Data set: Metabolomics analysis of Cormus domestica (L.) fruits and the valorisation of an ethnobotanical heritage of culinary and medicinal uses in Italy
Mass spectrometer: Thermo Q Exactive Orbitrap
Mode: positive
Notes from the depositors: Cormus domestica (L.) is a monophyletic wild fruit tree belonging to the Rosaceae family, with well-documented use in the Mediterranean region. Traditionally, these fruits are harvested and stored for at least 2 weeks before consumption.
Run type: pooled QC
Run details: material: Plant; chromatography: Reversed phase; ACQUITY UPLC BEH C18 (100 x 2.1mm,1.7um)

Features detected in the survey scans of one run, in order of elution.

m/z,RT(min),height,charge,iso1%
362.2410,13.51,2.5e6,2,35
205.0679,13.51,2.0e6,-,-
701.4929,13.51,1.8e6,1,38
162.9912,13.51,1.6e6,-,-
475.3251,13.51,1.3e6,-,-
127.0345,13.51,1.1e6,-,-
90.9765,13.52,1.5e6,-,-
173.9846,13.52,5.4e6,-,-
187.0078,13.53,4.8e6,-,-
104.9632,13.55,5.7e6,-,-
157.0176,13.58,1.2e6,-,-
143.0337,13.59,1.5e6,-,-
418.7831,13.60,2.1e6,-,-
125.9860,13.60,1.2e6,-,-
158.0168,13.63,1.1e6,-,-
162.9914,13.67,1.2e6,-,-
125.9861,13.84,1.1e6,-,-
148.9757,13.96,1.1e6,-,-
116.9857,14.00,4.6e6,-,-
102.9701,14.09,4.0e6,-,-
148.9756,14.09,1.1e6,-,-
120.9806,14.15,1.9e6,-,-
148.9756,14.15,1.0e6,-,-
121.9660,14.17,6.8e6,-,-
102.9701,14.17,3.9e6,-,-
123.9642,14.17,2.9e6,-,-
120.9806,14.22,1.8e6,-,-
102.9701,14.27,3.6e6,-,-
120.9806,14.27,1.8e6,-,-
120.9806,14.31,1.6e6,-,-
102.9701,14.33,3.6e6,-,-
120.9806,14.39,1.7e6,-,-
102.9701,14.44,3.3e6,-,-
120.9806,14.50,1.7e6,-,-
102.9701,14.58,3.2e6,-,-
120.9806,14.62,1.6e6,-,-
102.9701,14.74,3.1e6,-,-
120.9807,14.75,1.5e6,-,-
120.9806,14.78,1.4e6,-,-
102.9701,14.95,2.9e6,-,-
